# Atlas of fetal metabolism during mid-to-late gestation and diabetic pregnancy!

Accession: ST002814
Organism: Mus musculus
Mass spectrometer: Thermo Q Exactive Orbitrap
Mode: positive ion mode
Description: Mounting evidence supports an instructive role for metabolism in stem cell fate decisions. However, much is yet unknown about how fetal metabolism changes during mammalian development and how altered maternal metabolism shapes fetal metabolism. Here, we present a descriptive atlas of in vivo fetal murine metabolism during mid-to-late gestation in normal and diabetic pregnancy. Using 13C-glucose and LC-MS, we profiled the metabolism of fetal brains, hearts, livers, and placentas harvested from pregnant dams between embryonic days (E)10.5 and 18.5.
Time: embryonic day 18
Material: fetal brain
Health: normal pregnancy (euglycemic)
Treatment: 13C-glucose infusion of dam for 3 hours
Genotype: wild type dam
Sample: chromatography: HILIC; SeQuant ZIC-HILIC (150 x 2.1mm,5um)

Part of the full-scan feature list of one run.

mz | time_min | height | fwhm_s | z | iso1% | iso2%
258.9280 | 16.21 | 4.4e3 | 46 | - | - | -
186.9438 | 16.27 | 1.3e5 | 52 | 1 | 12 | 13
202.9214 | 16.27 | 1.0e5 | 53 | - | - | -
164.9299 | 16.27 | 4.1e4 | 56 | - | - | -
212.0608 | 16.27 | 3.5e4 | 52 | - | - | -
218.9483 | 16.27 | 2.5e4 | 56 | - | - | -
296.0508 | 16.27 | 1.4e4 | 53 | - | - | -
262.9377 | 16.27 | 1.1e4 | 42 | - | - | -
159.9955 | 16.27 | 9.1e3 | 53 | - | - | -
280.9109 | 16.27 | 7.9e3 | 35 | - | - | -
204.9223 | 16.27 | 6.5e3 | 35 | - | - | -
284.9267 | 16.27 | 6.4e3 | 46 | - | - | -
528.8287 | 16.27 | 6.2e3 | 31 | - | - | -
225.9668 | 16.27 | 4.9e3 | 28 | - | - | -
226.9360 | 16.33 | 1.1e5 | 38 | 1 | 13 | 13
292.9075 | 16.33 | 7.9e4 | 24 | 1 | 11 | 13
268.8927 | 16.33 | 6.5e4 | 38 | - | - | -
140.9713 | 16.33 | 5.3e4 | 63 | - | - | -
206.9431 | 16.33 | 3.7e4 | 35 | - | - | -
308.8851 | 16.33 | 3.6e4 | 24 | - | - | -
250.9325 | 16.33 | 2.4e4 | 38 | - | - | -
228.9506 | 16.33 | 1.8e4 | 70 | - | - | -
186.9117 | 16.33 | 1.6e4 | 45 | - | - | -
184.9611 | 16.33 | 1.4e4 | 63 | - | - | -
328.9094 | 16.33 | 1.2e4 | 31 | - | - | -
362.0222 | 16.33 | 1.2e4 | 42 | - | - | -
340.0403 | 16.33 | 1.1e4 | 46 | - | - | -
264.9330 | 16.33 | 1.1e4 | 39 | - | - | -
120.0237 | 16.33 | 1.0e4 | 176 | - | - | -
284.9194 | 16.33 | 9.4e3 | 24 | - | - | -
298.9212 | 16.33 | 8.2e3 | 63 | - | - | -
424.0224 | 16.33 | 7.3e3 | 18 | - | - | -
360.8756 | 16.33 | 6.3e3 | 14 | - | - | -
384.8785 | 16.33 | 6.0e3 | 18 | - | - | -
358.8791 | 16.38 | 4.9e4 | 21 | - | - | -
484.8943 | 16.38 | 3.9e4 | 28 | - | - | -
398.8717 | 16.38 | 3.8e4 | 24 | 1 | 16 | -
464.8433 | 16.38 | 3.1e4 | 24 | - | - | -
180.9637 | 16.38 | 2.7e4 | 38 | - | - | -
374.8564 | 16.38 | 2.4e4 | 21 | - | - | -
530.8126 | 16.38 | 2.1e4 | 17 | - | - | -
226.9040 | 16.38 | 1.7e4 | 31 | - | - | -
414.8487 | 16.38 | 1.5e4 | 24 | - | - | -
480.8190 | 16.38 | 1.1e4 | 21 | - | - | -
266.8964 | 16.38 | 9.9e3 | 17 | - | - | -
402.0147 | 16.38 | 9.3e3 | 25 | - | - | -
352.8749 | 16.38 | 7.7e3 | 21 | - | - | -
118.0726 | 16.38 | 5.9e3 | 66 | - | - | -
312.9065 | 16.44 | 2.4e4 | 21 | - | - | -
356.8964 | 16.44 | 1.8e4 | 21 | - | - | -
378.8785 | 16.44 | 1.5e4 | 21 | - | - | -
444.8500 | 16.44 | 1.2e4 | 24 | - | - | -
570.8090 | 16.44 | 1.1e4 | 24 | - | - | -
286.9278 | 16.44 | 1.1e4 | 17 | - | - | -
546.7904 | 16.44 | 1.0e4 | 17 | - | - | -
506.8501 | 16.44 | 8.3e3 | 17 | - | - | -
440.8764 | 16.44 | 6.7e3 | 63 | - | - | -
402.8814 | 16.50 | 1.2e5 | 28 | - | - | -
782.7749 | 16.50 | 1.4e4 | 21 | - | - | -
405.1986 | 16.50 | 1.0e4 | 219 | - | - | -
844.7717 | 16.50 | 9.3e3 | 14 | - | - | -
380.8994 | 16.55 | 1.8e5 | 28 | 1 | 5 | -
526.8820 | 16.55 | 1.6e5 | 28 | 1 | 8 | -
340.8811 | 16.55 | 1.5e5 | 28 | - | - | -
632.8460 | 16.55 | 1.2e5 | 21 | 1 | 8 | -
716.8278 | 16.55 | 1.1e5 | 21 | 1 | 11 | -
548.8639 | 16.55 | 1.0e5 | 24 | 1 | 8 | -
800.8102 | 16.55 | 9.1e4 | 21 | 1 | 11 | -
486.8637 | 16.55 | 9.0e4 | 28 | - | - | -
464.8816 | 16.55 | 8.3e4 | 28 | - | - | -
424.8634 | 16.55 | 7.6e4 | 28 | - | - | -
380.8737 | 16.55 | 7.4e4 | 28 | - | - | -
884.7926 | 16.55 | 7.1e4 | 21 | 1 | 12 | -
446.8452 | 16.55 | 6.9e4 | 24 | - | - | -
570.8456 | 16.55 | 6.9e4 | 21 | - | - | -
610.8640 | 16.55 | 6.9e4 | 28 | 1 | 9 | -
694.8459 | 16.55 | 6.0e4 | 24 | 1 | 11 | -
654.8278 | 16.55 | 5.8e4 | 21 | - | - | -
674.8367 | 16.55 | 4.8e4 | 17 | - | - | -
663.8461 | 16.55 | 4.2e4 | 21 | - | - | -
758.8190 | 16.55 | 4.1e4 | 21 | - | - | -
442.8997 | 16.55 | 4.0e4 | 28 | - | - | -
676.8094 | 16.55 | 3.9e4 | 21 | - | - | -
778.8284 | 16.55 | 3.7e4 | 24 | - | - | -
968.7748 | 16.55 | 3.7e4 | 21 | - | - | -
842.8018 | 16.55 | 3.7e4 | 17 | - | - | -
705.8370 | 16.55 | 3.7e4 | 21 | - | - | -
621.8549 | 16.55 | 3.6e4 | 21 | - | - | -
738.8098 | 16.55 | 3.5e4 | 21 | - | - | -
592.8273 | 16.55 | 3.3e4 | 21 | - | - | -
590.8547 | 16.55 | 3.3e4 | 21 | - | - | -
822.7920 | 16.55 | 3.0e4 | 21 | - | - | -
747.8280 | 16.55 | 3.0e4 | 17 | - | - | -
508.8458 | 16.55 | 2.9e4 | 28 | - | - | -
685.8274 | 16.55 | 2.9e4 | 21 | - | - | -
727.8189 | 16.55 | 2.7e4 | 21 | - | - | -
601.8455 | 16.55 | 2.7e4 | 21 | - | - | -
769.8096 | 16.55 | 2.7e4 | 17 | - | - | -
643.8369 | 16.55 | 2.5e4 | 21 | - | - | -
552.8095 | 16.55 | 2.5e4 | 24 | - | - | -
